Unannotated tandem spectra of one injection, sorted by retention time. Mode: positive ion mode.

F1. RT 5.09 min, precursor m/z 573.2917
(86.0987, 63); (116.0725, 110); (136.0739, 85); (154.0506, 89); (170.0808, 189); (239.1365, 121); (263.1334, 133); (283.1649, 999); (284.1662, 172); (311.1605, 157)

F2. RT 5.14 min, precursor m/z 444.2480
(94.0682, 86); (110.0722, 46); (120.0819, 45); (122.0605, 146); (138.0914, 999); (139.0971, 101); (140.1079, 139); (207.1474, 151); (208.1486, 58); (251.1766, 230)

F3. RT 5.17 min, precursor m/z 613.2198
(110.0713, 50); (117.0326, 50); (136.0637, 51); (145.0274, 151); (177.0552, 999); (178.0573, 120); (420.1471, 168); (437.1685, 181); (438.1803, 69); (463.1449, 57)

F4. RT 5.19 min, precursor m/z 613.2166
(107.0460, 69); (136.0757, 85); (145.0274, 74); (177.0544, 999); (178.0555, 119); (199.1069, 54); (264.1419, 61); (368.1591, 89); (378.1035, 69); (437.1712, 118)

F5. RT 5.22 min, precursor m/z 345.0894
(110.0711, 55); (119.0826, 52); (120.0797, 56); (137.0940, 46); (182.0587, 190); (190.1291, 44); (194.0591, 82); (217.1137, 45); (228.0474, 999); (229.0452, 222)

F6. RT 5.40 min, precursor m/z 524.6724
(106.0665, 419); (114.0392, 223); (142.0263, 113); (160.0441, 999); (161.0395, 103); (184.0693, 100); (201.0610, 201); (217.0656, 115); (259.0756, 104); (333.0878, 381)

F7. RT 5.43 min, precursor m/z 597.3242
(115.0507, 122); (120.0833, 115); (210.0923, 265); (211.0933, 121); (217.1338, 113); (238.0847, 999); (255.1129, 108); (256.0955, 234); (323.1707, 265); (351.1675, 187)

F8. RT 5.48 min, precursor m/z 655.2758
(106.0741, 47); (147.0436, 50); (159.1089, 88); (187.1031, 53); (192.0828, 48); (195.0930, 63); (205.0753, 45); (329.1950, 45); (352.1741, 48); (655.2808, 999)

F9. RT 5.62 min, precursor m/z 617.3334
(151.0726, 409); (159.0768, 392); (178.1698, 405); (187.0713, 388); (187.1430, 396); (191.1093, 999); (199.0227, 538); (217.0764, 392); (237.1440, 534); (274.0790, 379)

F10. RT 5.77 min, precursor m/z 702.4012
(110.0695, 74); (229.1534, 120); (287.1729, 167); (333.1762, 999); (334.1787, 172); (335.1833, 121); (402.2399, 77); (430.2318, 84); (446.2611, 122); (474.2571, 208)

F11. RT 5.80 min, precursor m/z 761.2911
(86.0948, 23); (129.1006, 22); (241.1277, 46); (299.1344, 491); (300.1413, 134); (301.1330, 36); (457.1508, 72); (475.1630, 999); (476.1657, 334); (477.1711, 29)

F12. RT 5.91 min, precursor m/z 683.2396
(143.1178, 108); (173.1314, 118); (199.1802, 86); (256.1624, 112); (299.1384, 999); (300.1420, 272); (397.1090, 170); (453.1982, 96); (515.2628, 85); (622.0441, 73)

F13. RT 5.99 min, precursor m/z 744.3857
(119.0819, 138); (126.0198, 109); (136.0759, 100); (165.0891, 999); (166.0935, 141); (264.1186, 104); (334.2043, 125); (416.2743, 304); (437.1812, 92); (568.3536, 84)

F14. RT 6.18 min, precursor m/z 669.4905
(116.0172, 67); (129.1003, 81); (136.0736, 94); (137.1311, 63); (165.0925, 161); (175.1142, 104); (177.0468, 66); (213.1519, 64); (327.1651, 66); (669.4902, 999)

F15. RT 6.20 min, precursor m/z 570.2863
(86.0963, 74); (98.9822, 112); (155.0118, 333); (184.0720, 79); (239.2301, 65); (313.2716, 999); (314.2743, 133); (335.0695, 94); (385.2782, 94); (412.2815, 98)

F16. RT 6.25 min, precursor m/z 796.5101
(104.1078, 377); (105.0907, 34); (146.9793, 37); (457.2343, 368); (458.2339, 68); (494.3182, 26); (516.3040, 999); (517.3099, 278); (518.3101, 60); (519.1888, 24)

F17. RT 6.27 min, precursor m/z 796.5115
(104.1084, 422); (184.0695, 114); (216.1008, 44); (311.2641, 90); (457.2367, 508); (458.2390, 103); (473.2137, 44); (516.3010, 999); (517.3065, 305); (518.3224, 68)

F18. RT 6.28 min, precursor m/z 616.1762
(93.0737, 91); (104.1037, 91); (184.0678, 108); (187.0706, 99); (288.9742, 97); (305.9793, 87); (441.3226, 126); (557.1656, 244); (558.1689, 222); (616.1774, 999)

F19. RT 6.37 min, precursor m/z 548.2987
(79.0552, 53); (107.0877, 65); (125.0024, 68); (151.0787, 92); (184.0713, 999); (185.0750, 273); (186.0805, 193); (233.1501, 54); (363.2845, 70); (505.2226, 50)

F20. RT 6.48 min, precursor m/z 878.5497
(104.1080, 314); (313.2745, 87); (356.2722, 44); (483.2498, 184); (484.2479, 72); (520.3409, 148); (542.3208, 999); (543.3297, 184); (544.3371, 47); (566.3226, 40)

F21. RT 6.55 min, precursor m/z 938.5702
(184.0688, 52); (198.0535, 82); (313.2741, 542); (314.2750, 60); (436.2771, 181); (437.2825, 50); (454.2423, 58); (454.2921, 999); (455.2881, 191); (476.2684, 98)

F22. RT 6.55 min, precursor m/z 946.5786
(184.0719, 996); (185.0768, 98); (313.2761, 93); (454.2918, 98); (462.2558, 126); (462.2962, 999); (463.3092, 220); (494.3106, 133); (496.3376, 847); (497.3420, 271)

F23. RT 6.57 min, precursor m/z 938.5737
(184.0739, 62); (313.2719, 605); (314.2780, 121); (436.2851, 245); (437.2857, 80); (454.2312, 60); (454.2939, 999); (455.2920, 242); (456.2946, 84); (518.3165, 60)

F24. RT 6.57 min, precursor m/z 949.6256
(184.0719, 999); (185.0726, 63); (313.2810, 28); (454.2917, 26); (462.2925, 41); (496.3392, 776); (497.3433, 235); (498.3481, 25); (518.3125, 37)

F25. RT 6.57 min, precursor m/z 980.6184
(184.0722, 999); (185.0756, 75); (313.2717, 62); (436.2764, 37); (454.2961, 152); (455.2893, 54); (496.2625, 52); (496.3383, 671); (497.3425, 173); (518.3229, 55)

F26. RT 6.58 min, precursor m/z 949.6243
(184.0724, 999); (185.0753, 76); (186.0767, 25); (478.3233, 32); (496.2468, 21); (496.3378, 896); (497.3409, 255); (498.3410, 40); (518.3217, 23)

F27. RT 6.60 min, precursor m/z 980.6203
(104.1081, 119); (184.0729, 961); (185.0756, 102); (313.2685, 110); (314.2786, 60); (337.2768, 47); (454.2931, 262); (496.3398, 999); (497.3440, 223); (518.3257, 163)

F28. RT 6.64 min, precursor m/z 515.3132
(86.0982, 46); (104.1075, 523); (146.9812, 92); (313.2718, 79); (459.2480, 999); (460.2555, 55)

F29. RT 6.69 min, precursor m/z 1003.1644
(496.3410, 999); (497.3418, 238); (498.3501, 56); (518.3233, 272); (519.3237, 89); (520.3376, 45); (599.4399, 38); (991.6777, 331); (992.6810, 209); (993.6787, 89)

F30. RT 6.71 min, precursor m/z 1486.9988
(104.1089, 61); (496.2684, 72); (496.3368, 743); (497.3345, 98); (976.6516, 67); (991.4705, 57); (991.6648, 999); (992.6781, 433); (993.6805, 115); (1487.0060, 102)

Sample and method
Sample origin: Mus musculus
Acquired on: maXis
Preparation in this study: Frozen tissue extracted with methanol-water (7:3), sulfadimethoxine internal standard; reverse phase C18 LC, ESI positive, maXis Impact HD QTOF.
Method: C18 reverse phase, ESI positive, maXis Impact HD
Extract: methanol-water (7:3)
Health: healthy
Material: caecum
Treatment: vehicle gavage
Background: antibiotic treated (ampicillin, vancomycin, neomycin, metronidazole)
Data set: Antibiotic Mice All Tissue
Tags: Antibiotics, Bile Acids, Mice tissue
